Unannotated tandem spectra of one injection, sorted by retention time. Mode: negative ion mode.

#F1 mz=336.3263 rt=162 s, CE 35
(58.028, 9)
(61.987, 4)
(87.050, 4)
(102.890, 3)
(152.994, 5)
(166.065, 20)
(214.032, 57)
(336.327, 100)

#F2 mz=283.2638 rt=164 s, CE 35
(283.141, 1)
(283.264, 100)
(283.328, 1)

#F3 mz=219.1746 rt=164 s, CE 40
(87.007, 1)
(219.175, 100)

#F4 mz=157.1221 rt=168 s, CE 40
(85.065, 2)
(90.970, 13)
(93.033, 2)
(95.049, 3)
(113.059, 13)
(113.095, 5)
(125.866, 2)
(157.122, 100)

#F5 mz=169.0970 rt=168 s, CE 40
(71.012, 14)
(81.952, 6)
(81.960, 5)
(96.959, 10)
(125.034, 16)
(125.096, 12)
(131.825, 5)
(140.071, 7)
(150.988, 13)
(169.097, 100)

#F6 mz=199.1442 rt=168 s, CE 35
(58.992, 14)
(68.994, 17)
(98.000, 3)
(128.995, 71)
(146.986, 9)
(155.107, 4)
(181.134, 100)

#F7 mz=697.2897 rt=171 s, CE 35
(60.992, 100)
(297.125, 3)

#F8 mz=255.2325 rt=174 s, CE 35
(255.110, 1)
(255.174, 1)
(255.203, 1)
(255.232, 100)
(255.278, 1)

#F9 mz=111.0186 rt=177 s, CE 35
(56.023, 2)
(67.017, 11)
(111.019, 100)

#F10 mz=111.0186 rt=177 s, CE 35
(57.033, 5)
(59.351, 4)
(68.994, 100)
(69.033, 15)
(69.624, 5)
(91.246, 5)
(97.437, 5)

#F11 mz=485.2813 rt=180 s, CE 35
(53.919, 1)
(53.921, 5)
(469.251, 1)
(485.281, 100)

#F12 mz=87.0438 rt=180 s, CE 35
(81.946, 1)
(87.044, 100)

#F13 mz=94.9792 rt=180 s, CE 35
(76.969, 99)
(94.979, 100)

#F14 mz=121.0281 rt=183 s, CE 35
(93.033, 4)
(108.021, 2)
(121.028, 100)

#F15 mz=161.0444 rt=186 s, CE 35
(74.019, 14)
(80.964, 17)
(88.039, 18)
(91.049, 28)
(96.965, 30)
(103.940, 14)
(117.070, 27)
(119.024, 100)
(135.943, 19)

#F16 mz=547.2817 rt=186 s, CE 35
(53.922, 5)
(485.282, 100)

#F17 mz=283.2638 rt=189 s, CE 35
(283.124, 1)
(283.264, 100)
(283.297, 1)
(283.328, 1)

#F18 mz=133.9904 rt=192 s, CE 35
(80.964, 100)
(133.990, 29)

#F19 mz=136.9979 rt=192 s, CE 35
(65.013, 4)
(65.997, 100)
(79.956, 24)
(80.964, 4)
(93.008, 4)
(93.033, 7)
(93.044, 36)
(94.979, 13)
(136.998, 70)

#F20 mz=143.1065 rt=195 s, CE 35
(57.033, 2)
(59.012, 1)
(71.013, 2)
(78.999, 3)
(83.049, 1)
(99.007, 16)
(99.044, 4)
(120.011, 1)
(143.106, 100)

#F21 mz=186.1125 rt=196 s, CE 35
(68.049, 8)
(87.044, 17)
(97.064, 7)
(112.039, 7)
(115.960, 5)
(125.096, 100)
(142.049, 4)
(142.122, 6)
(186.113, 79)

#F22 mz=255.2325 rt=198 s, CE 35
(255.133, 1)
(255.232, 100)

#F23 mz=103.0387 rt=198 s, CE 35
(57.033, 50)
(59.012, 3)
(85.028, 3)
(101.023, 2)
(103.039, 100)

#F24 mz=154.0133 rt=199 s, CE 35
(67.018, 19)
(77.076, 17)
(98.000, 87)
(111.001, 20)
(111.007, 100)
(111.019, 61)
(111.080, 23)
(113.060, 16)

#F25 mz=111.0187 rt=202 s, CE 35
(58.958, 1)
(63.009, 1)
(67.017, 6)
(68.013, 3)
(81.060, 1)
(111.019, 100)

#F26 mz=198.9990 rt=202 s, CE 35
(58.993, 22)
(68.994, 22)
(128.996, 100)
(146.986, 15)
(181.133, 36)

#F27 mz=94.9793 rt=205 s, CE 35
(76.969, 100)
(94.979, 93)

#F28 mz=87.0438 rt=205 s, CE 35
(59.012, 1)
(87.044, 100)

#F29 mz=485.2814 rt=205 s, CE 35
(53.919, 1)
(53.922, 4)
(88.039, 2)
(146.081, 1)
(218.103, 2)
(311.166, 1)
(450.308, 1)
(469.253, 1)
(485.282, 100)

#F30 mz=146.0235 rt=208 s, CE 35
(59.012, 53)
(71.013, 50)
(89.023, 44)
(89.957, 40)
(101.059, 100)

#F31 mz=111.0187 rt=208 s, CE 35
(57.432, 6)
(68.994, 100)
(69.033, 16)
(85.028, 7)
(91.245, 5)
(102.228, 6)

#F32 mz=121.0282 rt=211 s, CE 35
(93.033, 4)
(108.020, 2)
(114.921, 1)
(121.028, 100)

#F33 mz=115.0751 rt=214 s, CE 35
(59.013, 10)
(66.959, 5)
(68.994, 11)
(71.012, 89)
(71.049, 70)
(87.055, 4)
(97.028, 9)
(115.075, 100)

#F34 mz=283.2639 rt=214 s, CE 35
(283.129, 1)
(283.201, 1)
(283.212, 1)
(283.264, 100)
(283.332, 1)

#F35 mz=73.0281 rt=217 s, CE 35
(72.992, 1)
(73.028, 100)

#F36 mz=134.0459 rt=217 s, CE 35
(80.964, 30)
(92.024, 2)
(107.035, 10)
(134.046, 100)

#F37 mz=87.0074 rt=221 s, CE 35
(53.439, 6)
(58.491, 6)
(59.012, 15)
(62.171, 6)
(71.130, 6)
(74.494, 6)
(87.007, 100)

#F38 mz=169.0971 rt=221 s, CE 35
(51.949, 3)
(64.000, 3)
(71.013, 4)
(77.919, 3)
(82.028, 5)
(125.034, 3)
(125.096, 8)
(169.097, 100)

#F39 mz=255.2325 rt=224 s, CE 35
(134.045, 1)
(255.232, 100)

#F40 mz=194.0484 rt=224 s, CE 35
(52.987, 22)
(54.050, 21)
(73.933, 30)
(75.007, 49)
(78.958, 44)
(114.128, 27)
(136.006, 31)
(165.031, 76)
(176.894, 41)
(176.928, 100)

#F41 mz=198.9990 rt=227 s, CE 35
(58.992, 18)
(68.994, 24)
(128.996, 100)
(146.986, 14)
(181.133, 21)

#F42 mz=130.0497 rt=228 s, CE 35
(88.039, 100)
(130.050, 10)

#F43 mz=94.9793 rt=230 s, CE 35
(76.969, 100)
(94.979, 81)

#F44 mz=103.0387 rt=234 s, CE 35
(57.033, 4)
(59.012, 100)
(103.039, 30)

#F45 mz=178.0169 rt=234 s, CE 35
(60.992, 1)
(70.028, 11)
(75.007, 2)
(79.956, 11)
(80.964, 24)
(94.979, 2)
(106.979, 12)
(114.055, 1)
(121.991, 2)
(133.990, 2)
(150.022, 13)
(160.998, 1)
(178.017, 100)

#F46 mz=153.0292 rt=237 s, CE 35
(52.308, 13)
(58.635, 11)
(61.557, 11)
(67.029, 73)
(94.502, 13)
(111.019, 100)
(111.055, 16)

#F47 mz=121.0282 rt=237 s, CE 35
(93.033, 6)
(108.020, 1)
(121.028, 100)

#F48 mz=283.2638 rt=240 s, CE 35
(283.143, 1)
(283.264, 100)

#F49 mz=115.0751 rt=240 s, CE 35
(56.962, 5)
(59.012, 15)
(68.994, 15)
(71.012, 100)
(71.049, 30)
(115.075, 62)

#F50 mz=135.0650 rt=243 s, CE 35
(55.018, 5)
(69.033, 7)
(71.012, 7)
(85.028, 15)
(87.044, 100)
(135.065, 14)

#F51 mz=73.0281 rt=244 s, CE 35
(72.992, 3)
(73.028, 100)

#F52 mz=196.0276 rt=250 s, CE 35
(79.956, 5)
(80.964, 3)
(88.039, 2)
(106.979, 9)
(124.006, 39)
(152.001, 28)
(196.028, 100)

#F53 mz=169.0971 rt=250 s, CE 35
(58.913, 3)
(66.887, 2)
(71.012, 7)
(125.034, 6)
(125.096, 15)
(169.097, 100)

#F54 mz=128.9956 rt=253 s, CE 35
(57.033, 3)
(58.993, 78)
(67.018, 4)
(68.994, 77)
(85.028, 10)
(111.044, 2)
(128.996, 100)

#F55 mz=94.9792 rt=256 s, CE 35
(76.969, 100)
(94.979, 70)

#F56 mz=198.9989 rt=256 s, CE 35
(58.993, 23)
(68.994, 27)
(96.959, 4)
(124.006, 5)
(128.996, 100)
(146.986, 15)
(153.004, 4)

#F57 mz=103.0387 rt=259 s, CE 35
(59.012, 100)
(73.028, 44)
(103.039, 31)

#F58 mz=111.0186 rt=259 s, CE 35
(67.029, 2)
(77.008, 2)
(90.053, 2)
(111.019, 100)

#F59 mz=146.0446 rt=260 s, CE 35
(58.028, 21)
(59.012, 7)
(60.035, 6)
(71.013, 5)
(74.023, 29)
(84.044, 13)
(98.024, 8)
(102.055, 95)
(116.034, 7)
(128.034, 8)
(146.044, 100)

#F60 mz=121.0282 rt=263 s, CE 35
(67.943, 2)
(93.033, 7)
(121.028, 100)

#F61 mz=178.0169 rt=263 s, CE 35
(70.028, 12)
(79.956, 10)
(80.964, 26)
(94.979, 1)
(106.979, 12)
(114.055, 1)
(121.991, 2)
(133.990, 2)
(134.035, 2)
(150.022, 12)
(178.017, 100)

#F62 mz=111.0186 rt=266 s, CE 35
(66.909, 7)
(68.994, 100)
(72.960, 8)
(85.028, 13)
(109.121, 9)

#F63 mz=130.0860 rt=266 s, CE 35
(88.039, 1)
(130.086, 100)

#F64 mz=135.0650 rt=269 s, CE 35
(55.018, 6)
(69.033, 8)
(71.012, 7)
(85.028, 14)
(87.044, 100)
(92.024, 14)
(135.065, 14)

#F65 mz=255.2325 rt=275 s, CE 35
(255.130, 1)
(255.179, 1)
(255.184, 1)
(255.232, 100)

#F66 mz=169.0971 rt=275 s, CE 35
(66.033, 3)
(68.013, 2)
(71.012, 7)
(78.001, 2)
(82.028, 2)
(94.979, 2)
(125.034, 3)
(125.096, 12)
(140.071, 2)
(169.097, 100)

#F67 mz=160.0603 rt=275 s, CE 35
(60.992, 100)
(61.019, 4)
(70.029, 5)
(74.023, 30)
(98.023, 10)
(116.034, 11)

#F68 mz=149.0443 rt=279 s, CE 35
(72.992, 19)
(75.007, 86)
(84.026, 18)
(105.065, 26)
(149.045, 100)

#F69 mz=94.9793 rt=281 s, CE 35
(76.969, 100)
(94.979, 76)

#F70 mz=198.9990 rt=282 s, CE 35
(58.993, 25)
(68.994, 28)
(128.996, 100)
(146.986, 14)
(181.134, 4)

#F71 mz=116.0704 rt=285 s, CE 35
(59.984, 100)
(72.044, 20)
(74.023, 99)
(81.995, 5)
(86.023, 19)
(116.071, 43)

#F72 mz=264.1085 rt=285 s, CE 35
(59.012, 22)
(60.992, 100)
(61.987, 3)

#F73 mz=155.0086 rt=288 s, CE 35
(111.019, 100)

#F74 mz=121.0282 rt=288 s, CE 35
(93.033, 5)
(108.021, 2)
(121.028, 100)

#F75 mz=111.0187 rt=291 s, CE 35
(67.029, 7)
(91.892, 2)
(111.019, 100)

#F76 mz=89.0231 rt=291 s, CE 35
(59.012, 56)
(72.992, 18)
(73.019, 36)
(74.989, 100)
(89.024, 13)

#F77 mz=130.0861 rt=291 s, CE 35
(113.059, 1)
(130.086, 100)

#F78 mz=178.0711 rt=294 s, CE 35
(60.992, 100)
(80.964, 3)
(116.070, 7)

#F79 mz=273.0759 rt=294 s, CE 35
(61.987, 100)

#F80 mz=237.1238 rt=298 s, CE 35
(59.013, 3)
(61.987, 15)
(79.956, 7)
(149.059, 3)
(152.001, 50)
(166.053, 84)
(193.134, 16)
(237.124, 100)

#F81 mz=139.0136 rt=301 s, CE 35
(67.029, 8)
(95.024, 100)

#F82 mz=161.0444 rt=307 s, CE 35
(59.012, 20)
(61.987, 73)
(73.028, 16)
(74.916, 13)
(96.965, 43)
(101.023, 28)
(119.024, 100)

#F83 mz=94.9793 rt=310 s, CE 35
(76.969, 100)
(94.979, 69)

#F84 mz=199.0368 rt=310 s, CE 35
(58.993, 3)
(62.963, 100)
(68.994, 4)
(70.028, 5)
(80.973, 26)
(128.996, 16)
(199.037, 99)

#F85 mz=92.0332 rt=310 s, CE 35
(65.047, 1)
(74.023, 3)
(90.018, 2)
(92.033, 100)

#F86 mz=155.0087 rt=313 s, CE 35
(93.033, 9)
(111.019, 100)
(155.009, 4)

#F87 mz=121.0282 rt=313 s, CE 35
(71.013, 4)
(75.983, 1)
(93.033, 8)
(94.992, 2)
(121.028, 100)

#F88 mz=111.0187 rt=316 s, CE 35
(67.029, 9)
(67.432, 6)
(82.392, 6)
(91.245, 8)
(97.747, 6)
(101.058, 7)
(111.019, 100)

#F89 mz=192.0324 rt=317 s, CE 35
(59.012, 12)
(61.028, 17)
(75.007, 100)
(85.028, 20)
(105.018, 28)
(120.860, 12)
(131.074, 17)
(144.996, 15)

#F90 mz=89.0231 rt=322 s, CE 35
(59.012, 30)
(72.992, 19)
(74.078, 14)
(74.989, 100)
(75.961, 21)

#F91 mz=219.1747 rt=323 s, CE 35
(219.094, 1)
(219.175, 100)
(219.220, 1)
(219.268, 1)

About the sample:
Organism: Mus musculus
MS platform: Thermo Q Exactive Orbitrap
Run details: time: embryonic day 12; treatment: 13C-glucose infusion of dam for 3 hours; health: diabetic pregnancy (hyperglycemic); genotype: Akita diabetic dam; material: fetal heart
Dataset: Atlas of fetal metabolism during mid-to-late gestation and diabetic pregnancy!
